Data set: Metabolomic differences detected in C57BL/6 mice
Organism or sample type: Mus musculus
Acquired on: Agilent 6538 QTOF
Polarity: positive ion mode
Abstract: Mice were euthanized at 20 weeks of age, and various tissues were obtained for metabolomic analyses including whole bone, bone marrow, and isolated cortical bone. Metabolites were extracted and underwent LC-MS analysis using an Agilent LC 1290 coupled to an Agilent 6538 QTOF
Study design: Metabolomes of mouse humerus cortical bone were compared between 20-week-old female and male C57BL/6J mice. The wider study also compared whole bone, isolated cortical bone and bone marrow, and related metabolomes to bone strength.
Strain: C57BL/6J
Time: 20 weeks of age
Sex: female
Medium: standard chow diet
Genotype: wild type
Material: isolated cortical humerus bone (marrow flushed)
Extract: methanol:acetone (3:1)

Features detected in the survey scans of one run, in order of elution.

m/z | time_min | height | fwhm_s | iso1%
631.802 | 22.46 | 1.9e3 | 40 | -
338.337 | 22.46 | 1.4e3 | 61 | -
171.146 | 22.48 | 2.5e3 | 42 | -
252.871 | 22.48 | 1.9e3 | 19 | -
616.804 | 22.48 | 1.9e3 | 16 | -
447.901 | 22.50 | 3.2e3 | 14 | -
641.833 | 22.50 | 2.4e3 | 29 | -
666.831 | 22.50 | 2.3e3 | 11 | -
379.907 | 22.50 | 2.2e3 | 11 | -
326.373 | 22.50 | 2.2e3 | 48 | -
175.952 | 22.50 | 1.9e3 | 33 | -
767.773 | 22.50 | 1.8e3 | 42 | -
399.305 | 22.50 | 1.8e3 | 42 | -
668.610 | 22.50 | 1.4e3 | 34 | -
845.790 | 22.52 | 2.5e3 | 90 | -
332.325 | 22.52 | 2.4e3 | 53 | -
862.777 | 22.52 | 1.6e3 | 44 | -
320.855 | 22.52 | 1.5e3 | 18 | -
215.119 | 22.55 | 3.5e3 | 109 | -
368.423 | 22.55 | 2.5e3 | 14 | -
522.586 | 22.55 | 2.1e3 | 37 | -
342.862 | 22.55 | 2.0e3 | 64 | -
186.907 | 22.55 | 1.8e3 | 40 | -
355.279 | 22.55 | 1.7e3 | 52 | -
128.952 | 22.55 | 1.6e3 | 33 | -
121.964 | 22.55 | 1.5e3 | 22 | -
257.130 | 22.55 | 1.4e3 | 50 | -
198.125 | 22.57 | 5.2e3 | 89 | -
412.844 | 22.57 | 2.4e3 | 60 | -
835.758 | 22.57 | 1.8e3 | 52 | -
229.138 | 22.57 | 1.8e3 | 14 | -
160.031 | 22.57 | 1.7e3 | 19 | -
213.007 | 22.57 | 1.4e3 | 41 | -
551.346 | 22.57 | 1.4e3 | 33 | -
548.818 | 22.59 | 2.5e3 | 61 | -
421.896 | 22.59 | 1.7e3 | 46 | -
683.812 | 22.59 | 1.4e3 | 18 | -
243.936 | 22.62 | 1.0e4 | 59 | -
550.620 | 22.62 | 4.4e3 | 50 | -
437.867 | 22.62 | 3.3e3 | 48 | -
273.160 | 22.62 | 2.6e3 | 59 | -
505.852 | 22.62 | 2.6e3 | 49 | -
379.913 | 22.62 | 2.5e3 | 38 | -
213.139 | 22.62 | 2.5e3 | 35 | -
447.283 | 22.62 | 1.6e3 | 72 | -
326.895 | 22.62 | 1.5e3 | 12 | -
298.340 | 22.64 | 2.4e3 | 33 | -
369.252 | 22.64 | 2.1e3 | 8 | -
480.834 | 22.64 | 2.0e3 | 75 | -
231.053 | 22.64 | 1.6e3 | 18 | -
971.735 | 22.64 | 1.4e3 | 41 | -
200.950 | 22.66 | 1.1e4 | 20 | -
557.874 | 22.66 | 2.0e3 | 49 | -
887.771 | 22.66 | 1.6e3 | 71 | -
573.840 | 22.68 | 2.8e3 | 50 | -
119.123 | 22.68 | 1.6e3 | 38 | -
344.861 | 22.68 | 1.5e3 | 49 | -
794.787 | 22.68 | 1.5e3 | 10 | -
388.845 | 22.68 | 1.5e3 | 25 | -
709.819 | 22.71 | 2.8e3 | 29 | -
199.125 | 22.71 | 1.9e3 | 46 | -
998.745 | 22.71 | 1.4e3 | 29 | -
930.765 | 22.71 | 1.4e3 | 29 | 63
430.382 | 22.73 | 2.4e3 | 57 | -
267.113 | 22.73 | 1.5e3 | 46 | -
740.754 | 22.73 | 1.5e3 | 48 | -
148.932 | 22.73 | 1.4e3 | 33 | -
305.148 | 22.75 | 6.0e3 | 10 | -
598.842 | 22.75 | 5.4e3 | 97 | -
530.855 | 22.75 | 3.3e3 | 35 | -
368.417 | 22.75 | 2.5e3 | 46 | -
394.883 | 22.75 | 2.5e3 | 19 | -
981.763 | 22.75 | 2.2e3 | 59 | -
268.257 | 22.75 | 1.9e3 | 50 | -
699.783 | 22.75 | 1.8e3 | 45 | -
903.746 | 22.75 | 1.6e3 | 57 | -
397.285 | 22.75 | 1.4e3 | 49 | -
245.133 | 22.77 | 4.2e3 | 18 | -
641.825 | 22.77 | 2.8e3 | 37 | -
295.087 | 22.77 | 2.3e3 | 11 | -
240.171 | 22.77 | 2.0e3 | 11 | -
317.116 | 22.77 | 1.8e3 | 26 | -
153.116 | 22.77 | 1.8e3 | 23 | -
326.889 | 22.77 | 1.7e3 | 22 | -
315.181 | 22.77 | 1.6e3 | 23 | -
810.739 | 22.77 | 1.5e3 | 19 | -
674.766 | 22.77 | 1.5e3 | 44 | -
291.116 | 22.77 | 1.5e3 | 5 | -
270.975 | 22.80 | 7.0e3 | 31 | -
245.095 | 22.80 | 4.1e3 | 23 | -
546.823 | 22.80 | 3.4e3 | 78 | -
625.854 | 22.80 | 2.8e3 | 79 | -
709.810 | 22.80 | 2.5e3 | 14 | -
761.829 | 22.80 | 2.3e3 | 33 | -
708.810 | 22.80 | 1.8e3 | 14 | -
163.125 | 22.80 | 1.7e3 | 30 | -
779.798 | 22.80 | 1.6e3 | 37 | -
643.826 | 22.80 | 1.5e3 | 22 | -
478.838 | 22.82 | 3.2e3 | 67 | -
752.785 | 22.82 | 2.5e3 | 84 | -
616.804 | 22.82 | 2.1e3 | 16 | -
228.954 | 22.82 | 1.5e3 | 11 | -
175.952 | 22.84 | 1.8e3 | 12 | -
282.277 | 22.84 | 1.7e3 | 14 | -
1064.710 | 22.84 | 1.5e3 | 64 | -
871.799 | 22.84 | 1.5e3 | 27 | -
217.923 | 22.84 | 1.5e3 | 19 | -
286.900 | 22.84 | 1.4e3 | 20 | -
913.776 | 22.87 | 2.5e3 | 68 | -
165.135 | 22.87 | 1.8e3 | 64 | -
298.971 | 22.87 | 1.6e3 | 14 | -
972.741 | 22.87 | 1.4e3 | 20 | -
404.912 | 22.89 | 6.3e3 | 26 | -
777.799 | 22.89 | 2.7e3 | 61 | -
860.749 | 22.89 | 2.2e3 | 49 | -
489.882 | 22.89 | 2.0e3 | 61 | -
399.298 | 22.89 | 1.4e3 | 16 | -
394.876 | 22.91 | 2.5e3 | 40 | -
752.776 | 22.91 | 2.1e3 | 14 | -
588.807 | 22.91 | 1.7e3 | 56 | -
159.965 | 22.91 | 1.6e3 | 20 | -
614.810 | 22.93 | 3.7e3 | 78 | -
462.862 | 22.93 | 2.8e3 | 68 | -
116.102 | 22.93 | 2.4e3 | 45 | -
557.866 | 22.93 | 2.3e3 | 20 | -
600.835 | 22.93 | 2.2e3 | 15 | -
1048.745 | 22.93 | 1.7e3 | 94 | -
369.258 | 22.93 | 1.6e3 | 12 | -
746.881 | 22.93 | 1.6e3 | 10 | -
1185.723 | 22.93 | 1.5e3 | 93 | -
939.782 | 22.93 | 1.5e3 | 29 | -
708.800 | 22.93 | 1.4e3 | 8 | -
336.918 | 22.96 | 9.2e3 | 56 | -
682.794 | 22.96 | 3.8e3 | 86 | -
829.814 | 22.96 | 2.7e3 | 29 | -
804.829 | 22.96 | 1.9e3 | 16 | -
844.783 | 22.96 | 1.8e3 | 57 | -
776.790 | 22.96 | 1.7e3 | 18 | -
750.783 | 22.98 | 4.5e3 | 72 | -
447.894 | 22.98 | 3.7e3 | 15 | -
666.822 | 22.98 | 3.6e3 | 75 | -
160.031 | 22.98 | 2.0e3 | 20 | -
399.305 | 22.98 | 1.6e3 | 46 | -
305.154 | 23.00 | 6.7e3 | 41 | -
133.956 | 23.00 | 2.6e3 | 11 | -
820.772 | 23.00 | 2.5e3 | 11 | -
252.965 | 23.00 | 1.8e3 | 10 | -
1160.708 | 23.00 | 1.7e3 | 82 | -
164.929 | 23.00 | 1.7e3 | 11 | -
650.852 | 23.00 | 1.5e3 | 27 | -
104.954 | 23.02 | 3.7e3 | 23 | -
818.770 | 23.02 | 3.6e3 | 90 | -
530.847 | 23.02 | 3.3e3 | 14 | -
600.843 | 23.02 | 2.4e3 | 14 | -
616.813 | 23.02 | 2.3e3 | 25 | -
1049.749 | 23.02 | 1.8e3 | 44 | -
121.964 | 23.02 | 1.6e3 | 35 | -
505.860 | 23.02 | 1.5e3 | 7 | -
1200.700 | 23.02 | 1.4e3 | 8 | -
404.905 | 23.05 | 7.0e3 | 18 | -
282.271 | 23.05 | 2.1e3 | 80 | -
462.870 | 23.05 | 2.1e3 | 12 | -
240.230 | 23.05 | 1.8e3 | 31 | -
708.810 | 23.05 | 1.6e3 | 11 | -
540.878 | 23.07 | 1.1e4 | 48 | -
410.847 | 23.07 | 3.5e3 | 63 | -
886.759 | 23.07 | 3.1e3 | 90 | -
888.757 | 23.07 | 3.0e3 | 57 | -
912.772 | 23.07 | 1.8e3 | 99 | -
996.732 | 23.07 | 1.7e3 | 57 | -
329.188 | 23.07 | 1.4e3 | 63 | -
794.806 | 23.07 | 1.3e3 | 16 | -
956.745 | 23.09 | 2.2e3 | 72 | -
872.809 | 23.09 | 1.9e3 | 26 | -
736.840 | 23.09 | 1.6e3 | 10 | -
333.144 | 23.11 | 1.8e3 | 40 | -
736.849 | 23.11 | 1.7e3 | 57 | -
928.740 | 23.11 | 1.7e3 | 45 | -
914.767 | 23.11 | 1.5e3 | 10 | 73
286.906 | 23.11 | 1.5e3 | 14 | -
397.285 | 23.11 | 1.4e3 | 23 | -
1294.684 | 23.11 | 1.4e3 | 80 | -
718.845 | 23.14 | 2.3e3 | 59 | -
303.135 | 23.14 | 2.1e3 | 23 | -
1102.750 | 23.14 | 1.8e3 | 14 | -
610.902 | 23.14 | 1.7e3 | 45 | -
161.101 | 23.14 | 1.6e3 | 10 | -
870.785 | 23.16 | 3.7e3 | 89 | -
802.797 | 23.16 | 3.1e3 | 69 | -
684.795 | 23.16 | 2.8e3 | 76 | -
616.804 | 23.16 | 2.5e3 | 15 | -
1024.731 | 23.16 | 1.9e3 | 57 | -
1169.743 | 23.16 | 1.6e3 | 20 | -
148.932 | 23.16 | 1.4e3 | 19 | -
352.890 | 23.18 | 9.5e3 | 113 | -
1022.731 | 23.18 | 2.6e3 | 91 | -
269.985 | 23.18 | 1.9e3 | 20 | -
188.026 | 23.18 | 1.6e3 | 19 | -
1262.747 | 23.18 | 1.5e3 | 15 | -
708.800 | 23.18 | 1.4e3 | 15 | -
